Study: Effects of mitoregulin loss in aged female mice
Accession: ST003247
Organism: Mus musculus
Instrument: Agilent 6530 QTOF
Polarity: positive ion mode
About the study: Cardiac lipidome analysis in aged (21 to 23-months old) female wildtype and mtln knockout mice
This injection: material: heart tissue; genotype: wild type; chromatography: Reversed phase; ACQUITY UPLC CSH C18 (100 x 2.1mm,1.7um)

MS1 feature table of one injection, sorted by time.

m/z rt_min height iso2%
261.139 4.43 3.2e3 -
316.319 4.44 1.4e4 -
113.131 4.44 4.4e3 -
480.386 4.44 3.3e3 -
447.307 4.44 2.8e3 -
672.646 4.44 2.3e3 -
125.132 4.45 1.9e4 -
139.148 4.45 1.7e4 -
641.595 4.45 1.5e4 13
181.195 4.45 1.5e4 -
153.163 4.45 1.5e4 -
167.179 4.45 1.5e4 -
666.639 4.45 1.4e4 -
195.210 4.45 1.3e4 -
625.621 4.45 1.0e4 -
363.344 4.45 9.1e3 -
209.226 4.45 8.0e3 -
223.241 4.45 4.7e3 -
183.210 4.45 3.9e3 -
688.621 4.45 3.5e3 -
444.438 4.45 3.1e3 -
416.352 4.45 3.0e3 -
395.292 4.45 3.0e3 -
197.225 4.45 2.3e3 -
155.178 4.45 2.3e3 -
169.194 4.45 2.2e3 -
141.163 4.45 2.0e3 -
127.148 4.45 1.9e3 -
355.320 4.47 7.0e3 -
295.298 4.47 5.6e3 -
394.366 4.47 3.6e3 -
402.392 4.47 3.5e3 -
327.336 4.47 3.4e3 -
261.142 4.47 3.1e3 -
456.438 4.47 2.8e3 -
665.326 4.47 2.6e3 -
493.400 4.47 2.2e3 -
616.386 4.48 1.7e3 -
804.469 4.49 8.9e3 -
806.469 4.49 6.9e3 -
805.486 4.49 5.1e3 -
402.739 4.49 4.5e3 -
403.739 4.49 3.9e3 -
628.195 4.50 7.5e3 40
393.294 4.50 2.7e3 -
348.323 4.50 2.7e3 -
635.486 4.50 2.5e3 -
783.461 4.50 2.1e3 -
690.600 4.52 3.5e3 -
449.287 4.52 2.0e3 -
514.325 4.52 1.6e3 -
458.405 4.54 3.7e3 -
256.176 4.54 3.3e3 -
882.576 4.54 2.8e3 -
846.561 4.54 1.9e3 -
795.507 4.54 1.7e3 -
359.316 4.55 2.2e4 -
376.341 4.55 1.6e4 -
365.323 4.55 6.0e3 -
140.068 4.55 3.4e3 -
341.306 4.55 3.0e3 -
742.631 4.55 3.0e3 -
747.588 4.55 2.7e3 -
397.276 4.55 2.5e3 -
450.429 4.55 2.5e3 -
723.630 4.55 2.3e3 -
459.408 4.55 2.0e3 -
796.518 4.55 1.8e3 -
383.310 4.55 1.6e3 -
436.340 4.56 1.8e4 -
256.226 4.56 1.5e4 -
254.212 4.56 4.2e3 -
515.476 4.56 3.2e3 -
356.345 4.56 2.3e3 -
524.379 4.56 2.0e3 -
581.397 4.56 1.9e3 -
342.326 4.56 1.8e3 -
196.127 4.56 1.8e3 -
564.422 4.56 1.8e3 -
452.311 4.56 1.8e3 -
501.461 4.57 5.5e3 -
113.128 4.57 2.7e3 -
113.023 4.57 2.0e3 -
724.464 4.57 1.8e3 -
549.361 4.57 1.8e3 -
272.222 4.57 1.6e3 -
377.266 4.58 9.1e3 -
584.030 4.58 9.1e3 -
875.539 4.58 8.9e3 -
442.388 4.58 5.1e3 -
131.033 4.58 3.5e3 -
456.399 4.58 2.2e3 -
645.628 4.60 3.5e3 -
319.298 4.60 2.9e3 -
438.525 4.60 1.8e3 -
515.328 4.60 1.7e3 -
671.644 4.61 1.3e4 11
100.112 4.61 2.6e3 -
342.333 4.61 2.5e3 -
408.382 4.62 3.7e3 -
